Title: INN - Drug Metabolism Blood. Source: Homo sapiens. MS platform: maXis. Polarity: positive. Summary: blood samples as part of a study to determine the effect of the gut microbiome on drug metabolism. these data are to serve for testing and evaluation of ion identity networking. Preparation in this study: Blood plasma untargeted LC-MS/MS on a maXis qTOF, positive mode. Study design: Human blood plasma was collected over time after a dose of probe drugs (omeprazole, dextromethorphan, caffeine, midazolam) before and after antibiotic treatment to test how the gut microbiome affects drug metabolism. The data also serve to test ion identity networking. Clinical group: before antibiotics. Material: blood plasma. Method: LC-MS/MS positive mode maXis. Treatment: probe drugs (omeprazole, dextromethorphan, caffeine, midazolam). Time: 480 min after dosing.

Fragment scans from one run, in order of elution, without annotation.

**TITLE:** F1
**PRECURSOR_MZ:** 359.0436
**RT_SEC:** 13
idx,m/z,height
1,96.920,28
2,199.989,60
3,204.026,29
4,269.048,170
5,270.052,23
6,287.055,27
7,301.040,65
8,315.056,33
9,341.038,22
10,359.044,999

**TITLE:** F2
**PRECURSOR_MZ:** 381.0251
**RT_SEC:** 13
idx,m/z,height
1,82.944,71
2,138.908,63
3,199.989,193
4,203.053,999
5,204.055,77
6,255.030,89
7,309.041,58
8,323.020,95
9,337.036,83
10,381.025,885

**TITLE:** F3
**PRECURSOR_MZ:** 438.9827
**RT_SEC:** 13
idx,m/z,height
1,80.946,78
2,134.017,32
3,196.864,39
4,200.995,29
5,381.023,312
6,382.028,40
7,396.995,69
8,403.008,999
9,404.010,152
10,438.981,29

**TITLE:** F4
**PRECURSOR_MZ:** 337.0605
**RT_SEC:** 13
idx,m/z,height
1,80.947,69
2,96.920,51
3,138.051,45
4,146.020,56
5,203.061,85
6,204.023,48
7,221.091,47
8,278.895,54
9,279.060,102
10,337.061,999

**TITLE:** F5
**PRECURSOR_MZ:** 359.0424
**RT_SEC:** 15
idx,m/z,height
1,180.064,20
2,199.992,40
3,204.025,22
4,255.031,33
5,269.048,240
6,270.046,21
7,287.059,64
8,301.040,76
9,315.053,32
10,359.043,999

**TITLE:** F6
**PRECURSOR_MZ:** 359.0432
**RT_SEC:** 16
idx,m/z,height
1,160.032,21
2,199.991,23
3,204.024,73
4,255.029,55
5,257.050,29
6,269.048,131
7,270.049,25
8,287.058,27
9,301.038,45
10,359.043,999

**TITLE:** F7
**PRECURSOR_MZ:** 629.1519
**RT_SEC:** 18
idx,m/z,height
1,315.079,103
2,337.062,999
3,338.065,127
4,339.061,21
5,629.153,68

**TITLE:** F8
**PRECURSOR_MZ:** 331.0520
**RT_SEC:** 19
idx,m/z,height
1,181.065,46
2,207.045,40
3,225.054,92
4,243.068,54
5,261.076,47
6,269.043,84
7,287.054,150
8,288.157,36
9,305.067,230
10,331.053,999

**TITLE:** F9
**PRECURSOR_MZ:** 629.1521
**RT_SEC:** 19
idx,m/z,height
1,315.080,129
2,337.062,999
3,338.066,138
4,339.066,23
5,629.153,82

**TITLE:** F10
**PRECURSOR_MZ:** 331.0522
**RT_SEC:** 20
idx,m/z,height
1,100.006,28
2,146.014,43
3,158.012,28
4,225.054,72
5,243.069,70
6,269.044,43
7,287.055,180
8,305.073,154
9,306.084,35
10,331.053,999

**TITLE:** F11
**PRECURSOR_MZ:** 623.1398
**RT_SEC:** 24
idx,m/z,height
1,287.055,185
2,305.076,79
3,331.047,999
4,349.057,166
5,393.970,68
6,475.990,75
7,477.992,91
8,540.005,246
9,558.015,88
10,623.136,587

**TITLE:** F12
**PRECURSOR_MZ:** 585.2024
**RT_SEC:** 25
idx,m/z,height
1,132.066,34
2,160.060,227
3,293.099,999
4,294.103,119

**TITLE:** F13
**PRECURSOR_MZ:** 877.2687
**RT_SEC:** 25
idx,m/z,height
1,160.061,102
2,293.099,999
3,294.100,116
4,315.081,124

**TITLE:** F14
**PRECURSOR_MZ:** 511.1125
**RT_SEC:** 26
idx,m/z,height
1,225.051,154
2,243.064,98
3,269.042,230
4,287.059,169
5,305.064,181
6,331.048,999
7,332.035,93
8,333.050,96
9,349.053,96
10,361.023,104

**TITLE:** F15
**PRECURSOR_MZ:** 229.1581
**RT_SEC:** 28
idx,m/z,height
1,132.065,86
2,142.086,76
3,146.082,81
4,166.101,86
5,167.118,74
6,183.135,72
7,189.012,65
8,216.144,83
9,227.116,169
10,229.155,999

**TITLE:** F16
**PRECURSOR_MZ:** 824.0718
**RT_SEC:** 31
idx,m/z,height
1,203.054,672
2,242.084,90
3,315.081,597
4,316.080,105
5,644.011,999
6,645.096,122
7,646.166,110
8,667.102,97
9,728.030,107
10,736.856,97

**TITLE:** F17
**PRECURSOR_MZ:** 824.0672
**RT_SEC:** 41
idx,m/z,height
1,203.054,389
2,204.059,177
3,205.050,86
4,315.092,88
5,493.943,66
6,594.329,68
7,644.014,999
8,645.015,269
9,696.006,68
10,736.626,70

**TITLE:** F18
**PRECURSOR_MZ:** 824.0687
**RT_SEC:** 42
idx,m/z,height
1,188.072,63
2,202.109,110
3,203.053,999
4,636.883,93
5,644.014,870
6,645.026,138
7,645.143,88
8,677.976,65
9,682.055,63
10,765.093,67

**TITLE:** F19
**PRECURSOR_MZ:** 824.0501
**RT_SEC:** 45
idx,m/z,height
1,82.943,101
2,203.052,538
3,205.063,99
4,315.073,124
5,622.900,112
6,644.014,999
7,678.455,127
8,692.918,96
9,746.081,99
10,803.009,99

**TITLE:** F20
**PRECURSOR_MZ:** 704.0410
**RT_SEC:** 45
idx,m/z,height
1,120.991,88
2,369.033,65
3,515.396,78
4,522.084,63
5,529.031,55
6,552.849,88
7,644.014,999
8,644.803,68
9,645.011,138
10,700.349,103

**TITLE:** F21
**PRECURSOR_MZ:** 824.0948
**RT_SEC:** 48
idx,m/z,height
1,203.054,447
2,408.936,102
3,555.853,97
4,615.498,86
5,624.735,76
6,641.909,84
7,644.009,999
8,645.000,107
9,715.850,76
10,751.046,86

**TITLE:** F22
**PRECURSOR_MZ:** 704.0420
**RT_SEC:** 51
idx,m/z,height
1,391.978,77
2,457.002,88
3,550.905,82
4,570.919,91
5,622.023,80
6,643.952,121
7,644.011,999
8,645.008,187
9,648.035,112
10,702.085,104

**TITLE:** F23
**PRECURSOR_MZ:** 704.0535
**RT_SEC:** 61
idx,m/z,height
1,320.944,88
2,424.266,98
3,427.937,108
4,456.432,95
5,523.733,88
6,542.024,82
7,595.885,98
8,643.962,245
9,644.016,999
10,645.017,118

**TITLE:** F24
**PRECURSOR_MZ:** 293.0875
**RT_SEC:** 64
idx,m/z,height
1,132.064,285
2,136.118,68
3,137.110,59
4,160.061,999
5,161.044,62
6,161.065,47
7,249.108,51
8,255.170,46
9,273.023,41
10,291.192,41

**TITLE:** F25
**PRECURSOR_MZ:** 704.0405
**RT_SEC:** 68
idx,m/z,height
1,86.093,69
2,303.985,60
3,431.829,69
4,534.926,56
5,554.816,53
6,602.018,115
7,644.013,999
8,644.995,78
9,645.031,64
10,647.029,49

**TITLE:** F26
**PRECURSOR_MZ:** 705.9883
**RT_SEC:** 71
idx,m/z,height
1,86.100,101
2,337.087,76
3,424.887,111
4,437.909,82
5,564.956,104
6,622.045,187
7,641.446,85
8,643.891,82
9,644.006,999
10,645.006,405

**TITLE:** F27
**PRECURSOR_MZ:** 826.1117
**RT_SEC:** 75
idx,m/z,height
1,188.069,222
2,203.052,101
3,205.096,214
4,269.933,40
5,617.597,39
6,622.031,999
7,622.989,57
8,623.030,130
9,638.145,55
10,644.010,400

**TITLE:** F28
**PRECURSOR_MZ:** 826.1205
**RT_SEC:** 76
idx,m/z,height
1,188.072,131
2,189.081,42
3,203.055,134
4,205.098,170
5,206.102,76
6,249.072,38
7,540.001,75
8,622.031,999
9,623.034,86
10,644.010,280

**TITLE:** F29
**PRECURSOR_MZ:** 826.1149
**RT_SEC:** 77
idx,m/z,height
1,188.070,117
2,203.050,87
3,205.098,301
4,206.102,80
5,248.985,58
6,558.013,39
7,622.028,999
8,623.028,101
9,644.014,218
10,645.024,48

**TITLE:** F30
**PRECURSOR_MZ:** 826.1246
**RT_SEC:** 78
idx,m/z,height
1,118.982,32
2,188.071,165
3,203.048,52
4,205.098,154
5,227.080,28
6,622.030,999
7,622.486,33
8,623.034,176
9,644.014,156
10,688.884,29
